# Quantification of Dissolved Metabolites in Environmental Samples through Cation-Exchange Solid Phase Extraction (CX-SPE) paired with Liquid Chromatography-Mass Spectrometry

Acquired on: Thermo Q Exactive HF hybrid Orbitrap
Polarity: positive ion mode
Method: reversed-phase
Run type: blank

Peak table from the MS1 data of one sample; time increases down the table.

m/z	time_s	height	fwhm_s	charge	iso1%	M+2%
573.828	39	1.7e5	1	-	-	-
98.919	39	1.6e5	2	-	-	-
150.932	39	1.6e5	2	-	-	-
843.781	39	1.6e5	1	-	-	-
210.906	39	1.6e5	2	-	-	-
197.981	39	1.5e5	4	-	-	-
428.827	39	1.5e5	2	-	-	-
368.892	39	1.4e5	2	-	-	-
222.868	39	1.3e5	2	-	-	-
404.839	39	1.3e5	2	-	-	-
496.815	39	1.2e5	1	-	-	-
550.825	39	1.1e5	1	-	-	-
264.890	39	1.1e5	1	-	-	-
676.771	39	1.0e5	1	-	-	-
504.867	39	8.6e4	2	-	-	-
234.894	39	4.4e5	2	-	-	-
346.880	39	3.9e5	2	-	-	-
360.916	39	3.2e5	2	-	-	-
274.918	39	3.1e5	2	-	-	-
379.895	39	3.1e5	2	-	-	-
742.761	39	2.8e5	2	-	-	-
740.765	39	2.6e5	2	-	-	-
639.820	39	2.5e5	2	-	-	-
775.795	39	2.2e5	2	-	-	-
707.807	39	2.2e5	2	-	-	-
496.891	39	2.1e5	2	-	-	-
280.890	39	2.1e5	2	-	-	-
267.926	39	1.6e5	2	-	-	-
878.736	39	1.6e5	2	-	-	-
630.792	39	1.5e5	2	-	-	-
554.850	39	1.4e5	2	-	-	-
564.802	39	1.3e5	1	-	-	-
198.957	39	1.1e5	2	-	-	-
261.961	39	1.1e5	3	-	-	-
744.759	39	9.2e4	1	-	-	-
820.778	40	4.0e5	2	-	-	-
335.914	40	3.7e5	2	-	-	-
785.823	40	3.4e5	2	-	-	-
886.768	40	3.3e5	2	-	-	-
482.855	40	3.0e5	2	-	-	-
853.810	40	2.9e5	2	-	-	-
590.854	40	2.9e5	1	-	-	-
414.868	40	2.9e5	2	-	-	-
550.843	40	2.7e5	2	-	-	-
403.901	40	2.6e5	2	-	-	-
435.104	40	2.6e5	4	-	-	-
888.765	40	2.5e5	3	-	-	-
342.906	40	2.5e5	2	-	-	-
152.947	40	2.3e5	2	-	-	-
370.868	40	2.3e5	2	-	-	-
471.889	40	2.3e5	2	-	-	-
428.904	40	2.3e5	2	-	-	-
300.884	40	2.2e5	2	-	-	-
756.806	40	2.0e5	1	-	-	-
562.805	40	1.9e5	2	-	-	-
876.740	40	1.8e5	2	-	-	-
619.833	40	1.7e5	1	-	-	-
654.825	40	1.6e5	2	-	-	-
632.835	40	1.5e5	1	-	-	-
180.009	40	1.4e5	3	-	-	-
586.838	40	1.1e5	2	-	-	-
416.865	40	1.1e5	2	-	-	-
304.059	40	4.7e5	3	-	-	-
595.868	40	4.6e5	1	-	-	-
413.266	40	4.5e5	2	-	-	-
560.872	40	4.3e5	1	-	-	-
629.861	40	4.3e5	2	-	-	-
795.852	40	4.2e5	2	-	-	-
896.797	40	3.9e5	1	-	-	-
572.834	40	3.7e5	2	-	-	-
640.821	40	3.7e5	2	-	-	-
193.974	40	3.6e5	3	-	-	-
726.829	40	3.2e5	1	-	-	-
776.795	40	3.1e5	1	-	-	-
854.812	40	3.1e5	1	-	-	-
628.859	40	3.0e5	2	-	-	-
708.807	40	3.0e5	2	-	-	-
561.875	40	2.7e5	2	-	-	-
863.839	40	2.4e5	2	-	-	-
438.856	40	2.4e5	2	-	-	-
506.844	40	2.4e5	2	-	-	-
410.893	40	2.3e5	2	-	-	-
241.998	40	2.2e5	2	-	-	-
844.783	40	1.9e5	1	-	-	-
618.830	40	1.9e5	2	-	-	-
564.879	40	1.8e5	2	-	-	-
687.820	40	1.8e5	2	-	-	-
372.882	40	1.7e5	2	-	-	-
126.895	40	1.7e5	1	-	-	-
539.876	40	1.7e5	1	-	-	-
262.870	40	1.6e5	1	-	-	-
642.818	40	1.6e5	1	-	-	-
574.831	40	1.5e5	2	-	-	-
778.793	40	1.3e5	2	-	-	-
440.870	40	1.2e5	1	-	-	-
649.095	40	4.3e5	2	-	-	-
405.932	40	4.1e5	1	-	-	-
473.919	40	3.7e5	1	-	-	-
706.342	40	3.5e5	1	-	-	-
309.986	40	3.3e5	2	-	-	-
255.978	40	2.7e5	2	-	-	-
717.083	40	2.6e5	1	-	-	-
304.894	40	2.6e5	2	-	-	-
199.991	40	2.5e5	2	-	-	-
444.130	40	2.5e5	2	-	-	-
372.046	40	2.5e5	2	-	-	-
120.003	40	1.9e5	2	-	-	-
132.003	40	1.9e5	3	-	-	-
785.070	40	1.7e5	1	-	-	-
642.861	40	1.7e5	2	-	-	-
710.849	40	1.7e5	2	-	-	-
210.978	40	1.6e5	1	-	-	-
250.051	41	3.5e5	4	-	-	-
213.110	41	2.6e5	4	-	-	-
258.899	41	2.1e5	2	-	-	-
286.947	41	3.6e5	1	-	-	-
489.895	41	3.0e5	1	-	-	-
149.956	41	1.9e5	2	-	-	-
203.052	41	1.7e5	3	-	-	-
322.902	41	4.3e5	1	-	-	-
421.907	41	3.4e5	1	-	-	-
506.885	41	2.9e5	1	-	-	-
709.802	41	2.2e5	4	-	-	-
574.873	41	2.0e5	2	-	-	-
191.104	41	1.8e5	3	-	-	-
473.893	42	4.9e5	1	-	-	-
760.768	42	4.9e5	1	-	-	-
233.971	42	4.3e5	2	-	-	-
845.746	42	4.1e5	1	-	-	-
139.915	42	3.9e5	2	-	-	-
165.925	42	3.8e5	2	-	-	-
424.870	42	3.7e5	1	-	-	-
295.894	42	3.6e5	1	-	-	-
351.854	42	3.4e5	1	-	-	-
309.870	42	3.2e5	1	-	-	-
125.939	42	2.5e5	1	-	-	-
428.944	42	2.2e5	1	-	-	-
266.877	42	2.2e5	1	-	-	-
254.915	42	2.1e5	2	-	-	-
353.852	42	1.9e5	1	-	-	-
210.964	42	1.6e5	3	-	-	-
218.960	42	1.6e5	2	-	-	-
284.916	42	1.5e5	2	-	-	-
109.971	42	1.4e5	2	-	-	-
224.892	42	1.4e5	1	-	-	-
167.922	42	1.3e5	2	-	-	-
334.885	42	1.2e5	2	-	-	-
156.077	42	1.0e5	2	-	-	-
209.981	42	9.9e4	3	-	-	-
419.862	42	9.4e4	1	-	-	-
521.810	42	4.7e5	1	-	-	-
436.832	42	4.6e5	1	-	-	-
479.825	42	4.6e5	1	-	-	-
334.876	42	4.4e5	2	-	-	-
252.900	42	4.3e5	2	-	-	-
611.815	42	4.2e5	1	-	-	-
461.120	42	4.2e5	2	-	-	-
279.926	42	4.0e5	1	-	-	-
592.810	42	3.9e5	1	-	-	-
394.847	42	3.7e5	1	-	-	-
419.853	42	3.5e5	1	-	-	-
380.871	42	3.4e5	1	-	-	-
558.870	42	3.4e5	1	-	-	-
343.966	42	3.2e5	2	-	-	-
478.097	42	3.2e5	2	-	-	-
258.988	42	3.1e5	2	-	-	-
887.011	42	3.1e5	1	-	-	-
318.948	42	2.9e5	1	-	-	-
369.894	42	2.8e5	1	-	-	-
563.075	42	2.6e5	2	-	-	-
504.831	42	2.4e5	1	-	-	-
91.051	42	2.4e5	1	-	-	-
278.919	42	2.3e5	1	-	-	-
379.150	42	2.3e5	4	-	-	-
677.788	42	2.2e5	1	-	-	-
542.811	42	2.1e5	1	-	-	-
374.893	42	2.1e5	2	-	-	-
457.834	42	2.0e5	1	-	-	-
648.052	42	2.0e5	1	-	-	-
178.059	42	1.8e5	2	-	-	-
631.075	42	1.7e5	1	-	-	-
365.105	42	1.7e5	4	-	-	-
241.932	42	1.7e5	1	-	-	-
136.062	42	1.7e5	2	-	-	-
733.030	42	1.6e5	2	-	-	-
454.872	42	1.5e5	1	-	-	-
605.059	42	1.5e5	1	-	-	-
180.894	42	1.3e5	2	-	-	-
690.037	42	1.2e5	1	-	-	-
376.886	42	1.2e5	1	-	-	-
615.902	42	1.2e5	2	-	-	-
227.926	42	1.1e5	1	-	-	-
520.082	42	1.0e5	2	-	-	-
350.850	42	9.9e4	2	-	-	-
464.127	42	8.9e4	2	-	-	-
352.925	42	8.7e4	1	-	-	-
397.909	42	4.6e5	2	-	-	-
104.071	42	4.3e5	2	-	-	-
95.019	42	3.5e5	6	-	-	-
249.898	42	3.3e5	2	-	-	-
